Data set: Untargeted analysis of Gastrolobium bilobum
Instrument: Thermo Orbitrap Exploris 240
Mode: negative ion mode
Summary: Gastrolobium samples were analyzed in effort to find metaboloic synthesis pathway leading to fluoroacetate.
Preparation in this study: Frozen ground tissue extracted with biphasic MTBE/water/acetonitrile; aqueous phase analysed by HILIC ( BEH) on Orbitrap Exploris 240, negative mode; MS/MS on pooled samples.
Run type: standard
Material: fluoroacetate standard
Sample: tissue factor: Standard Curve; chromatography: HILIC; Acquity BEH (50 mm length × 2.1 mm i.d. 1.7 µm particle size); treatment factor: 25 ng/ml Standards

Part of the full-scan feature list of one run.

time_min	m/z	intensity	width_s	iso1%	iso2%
1.35	315.8335	2.9e4	3	-	-
1.35	210.9835	2.4e4	4	-	-
1.35	117.9287	1.3e5	20	-	-
1.35	293.8544	2.4e4	2	-	-
1.35	93.0206	1.5e5	1	-	-
1.35	241.0722	5.2e4	3	-	-
1.35	112.0152	3.4e4	1	-	-
1.35	342.8771	2.7e4	4	-	-
1.35	203.0746	2.5e4	5	-	-
1.36	63.9926	3.0e4	2	-	-
1.36	336.9478	2.4e4	1	-	-
1.36	192.8406	2.7e4	2	-	-
1.36	271.8960	3.1e4	4	-	-
1.36	483.1518	4.0e4	1	-	-
1.37	332.9220	6.1e4	6	-	-
1.37	135.0425	3.7e4	2	-	-
1.37	280.9084	3.9e4	6	-	-
1.37	339.2002	3.0e4	1	-	-
1.37	333.9383	2.9e4	5	-	-
1.37	256.9029	2.8e4	2	-	-
1.37	134.0347	2.5e4	1	-	-
1.37	158.9755	6.1e4	6	-	-
1.37	400.9091	3.3e4	5	-	-
1.37	248.8871	3.2e4	3	-	-
1.37	268.9013	3.1e4	6	-	-
1.37	180.9730	1.2e5	17	-	-
1.37	236.8306	2.9e4	2	-	-
1.38	184.9929	3.6e4	1	-	-
1.38	99.9258	2.3e5	12	-	-
1.38	207.0510	2.6e4	2	-	-
1.38	163.9856	2.5e4	2	-	-
1.38	290.8937	2.9e4	4	-	-
1.38	174.0021	2.8e4	3	-	-
1.38	316.8746	2.5e4	3	-	-
1.38	196.9100	2.5e4	1	-	-
1.38	68.9958	7.1e4	2	-	-
1.38	248.5817	5.7e4	2	-	-
1.38	322.8932	4.4e4	8	-	-
1.38	315.8932	4.2e4	3	-	-
1.38	323.9096	2.7e4	3	-	-
1.39	555.2207	3.7e4	1	-	-
1.39	279.9965	2.5e4	5	-	-
1.39	497.1674	1.3e5	1	31	-
1.39	184.9843	3.7e4	5	-	-
1.39	175.0011	2.3e4	2	-	-
1.39	248.0799	1.9e5	1	-	-
1.39	140.9861	3.3e4	2	-	-
1.39	203.9369	3.0e4	2	-	-
1.39	135.9710	2.6e4	1	-	-
1.39	306.9192	6.4e4	6	-	-
1.39	227.0548	5.2e4	3	-	-
1.39	519.1492	3.7e4	2	-	-
1.40	240.9287	3.3e4	10	-	-
1.40	68.9958	7.3e4	1	-	-
1.40	384.9356	2.9e4	1	-	-
1.40	230.9001	2.7e4	4	-	-
1.41	189.9212	2.8e4	2	-	-
1.41	264.9344	9.2e4	9	-	-
1.41	182.9842	5.7e4	1	-	-
1.41	184.9160	5.1e4	10	-	-
1.41	394.8906	2.8e4	6	-	-
1.41	342.8774	2.8e4	3	-	-
1.41	134.8976	2.5e4	1	-	-
1.41	349.9124	3.3e4	4	-	-
1.41	288.9468	2.9e4	7	-	-
1.42	239.0665	8.4e4	1	-	-
1.42	236.8305	2.9e4	5	-	-
1.42	194.9243	2.7e4	3	-	-
1.42	166.9937	2.3e4	2	-	-
1.42	249.0954	5.7e4	1	-	-
1.42	240.8709	3.5e4	4	-	-
1.42	241.0636	3.1e4	1	-	-
1.42	188.9418	2.9e4	1	-	-
1.42	121.0394	2.8e4	4	-	-
1.42	266.0855	6.9e4	1	-	-
1.42	184.9929	2.9e4	3	-	-
1.42	157.0120	2.6e4	2	-	-
1.42	275.8876	2.5e4	2	-	-
1.42	147.0187	3.0e4	4	-	-
1.42	83.9310	2.4e4	2	-	-
1.43	367.9065	4.3e4	5	-	-
1.43	228.9030	3.5e4	4	-	-
1.43	135.9209	2.8e4	1	-	-
1.43	296.8904	2.5e4	2	-	-
1.43	230.9983	2.4e4	1	-	-
1.43	316.9480	7.0e4	7	-	-
1.43	281.9246	2.9e4	1	-	-
1.43	315.9275	2.9e4	1	-	-
1.43	315.8334	2.9e4	4	-	-
1.43	103.0037	2.4e4	1	-	-
1.44	173.9575	2.7e4	2	-	-
1.44	135.0424	2.3e4	1	-	-
1.44	248.9605	1.6e5	14	-	-
1.44	231.9390	2.8e4	1	-	-
1.44	238.9317	9.6e4	7	-	-
1.44	160.0377	3.9e4	3	-	-
1.45	296.9816	6.2e4	1	-	-
1.45	163.9858	3.5e4	3	-	-
1.45	118.0160	3.0e4	1	-	-
1.45	102.9378	3.0e4	3	-	-
1.45	175.9812	3.0e4	3	-	-
1.45	112.0153	2.9e4	4	-	-
1.45	280.9085	2.9e4	3	-	-
1.45	135.9711	2.6e4	2	-	-
1.45	199.0067	2.5e4	5	-	-
1.45	189.9212	2.4e4	1	-	-
1.45	98.9719	4.6e4	1	-	-
1.45	384.8621	2.8e4	1	-	-
1.45	549.2016	1.1e5	1	29	64
1.45	539.1728	9.8e4	1	-	-
1.45	566.1919	4.3e4	1	-	-
1.45	316.8747	4.2e4	4	-	-
1.45	271.8962	2.8e4	3	-	-
1.46	541.1695	8.2e4	1	-	-
1.46	140.9861	3.0e4	4	-	-
1.46	328.9978	4.2e4	10	-	-
1.46	166.9937	2.7e4	2	-	-
1.46	328.9590	3.7e4	1	-	-
1.47	174.9263	4.3e4	4	-	-
1.47	275.8880	3.6e4	2	-	-
1.47	316.7392	2.4e4	2	-	-
1.47	163.9858	3.2e4	2	-	-
1.47	217.8801	2.6e4	2	-	-
1.47	235.9087	2.5e4	2	-	-
1.47	68.9958	9.7e4	3	-	-
1.47	227.0544	5.7e4	1	-	-
1.47	194.8558	3.5e4	1	-	-
1.48	165.0226	1.0e5	5	-	-
1.48	203.9367	3.2e4	3	-	-
1.48	147.0186	2.8e4	2	-	-
1.48	132.9002	3.6e4	1	-	-
1.48	227.0605	5.4e4	1	-	-
1.48	134.8976	2.6e4	1	-	-
1.48	129.9364	1.0e5	24	-	-
1.48	176.8842	3.1e4	2	-	-
1.48	173.0455	2.4e4	2	-	-
1.49	192.9114	6.7e4	10	-	-
1.49	101.9415	5.4e4	17	-	-
1.49	135.0425	4.4e4	1	-	-
1.49	120.9278	2.4e4	1	-	-
1.49	203.0738	2.4e4	1	-	-
1.49	179.9028	3.0e4	4	-	-
1.49	390.8701	2.5e4	1	-	-
1.49	192.9288	7.9e4	8	-	-
1.49	96.0203	3.7e4	1	-	-
1.49	292.8568	3.4e4	3	-	-
1.49	242.9998	2.7e4	1	-	-
1.49	177.9131	2.9e4	3	-	-
1.50	68.9958	7.3e4	3	-	-
1.50	314.9304	6.2e4	15	-	-
1.50	315.9380	5.6e4	10	-	-
1.50	196.8532	3.9e4	5	-	-
1.50	155.8742	3.0e4	2	-	-
1.50	135.9209	3.0e4	6	-	-
1.50	175.9419	2.6e4	1	-	-
1.50	80.0016	4.6e4	9	-	-
1.50	199.8052	2.7e4	1	-	-
1.50	278.0005	1.4e5	9	-	-
1.50	197.8522	1.1e5	8	-	-
1.50	350.8606	4.6e4	9	-	-
1.50	79.0176	3.8e4	4	-	-
1.50	275.8793	3.2e4	1	-	-
1.50	203.0746	3.2e4	4	-	-
1.50	270.8890	2.4e4	1	-	-
1.50	239.9030	2.4e4	1	-	-
1.50	157.9314	3.2e4	3	-	-
1.50	285.9088	3.1e4	2	-	-
1.50	260.9162	2.7e4	2	-	-
1.50	135.9710	2.4e4	2	-	-
1.51	166.9937	2.8e4	3	-	-
1.51	293.8542	7.0e4	6	-	-
1.51	290.8937	4.4e4	9	-	-
1.51	249.9422	2.8e4	3	-	-
1.51	337.7941	2.6e4	2	-	-
1.51	184.9928	2.4e4	1	-	-
1.51	210.9008	5.0e4	1	-	-
1.51	267.8481	3.7e4	2	-	-
1.51	364.9283	2.5e4	1	-	-
1.51	199.8502	6.7e4	7	-	-
1.51	219.9501	5.4e4	5	-	-
1.51	189.9315	3.9e4	9	-	-
1.51	217.8801	3.6e4	3	-	-
1.51	196.9100	2.6e4	3	-	-
1.52	197.8898	6.0e4	8	-	-
1.52	384.8622	2.5e4	2	-	-
1.52	313.9310	1.8e5	10	-	-
1.52	143.9521	2.9e4	3	-	-
1.52	102.9489	2.8e4	3	-	-
1.52	332.8490	2.3e4	2	-	-
1.52	255.8805	8.9e4	10	-	-
1.52	194.9243	3.5e4	1	-	-
1.52	321.9037	3.4e4	6	-	-
1.52	174.9261	2.9e4	2	-	-
1.52	289.9080	2.8e4	2	-	-
1.52	195.8552	8.5e4	7	-	-
1.52	166.8331	3.1e4	2	-	-
1.52	96.9697	2.6e4	4	-	-
1.52	108.9020	4.1e4	5	-	-
1.52	349.8670	3.0e4	4	-	-
1.52	297.8691	2.7e4	1	-	-
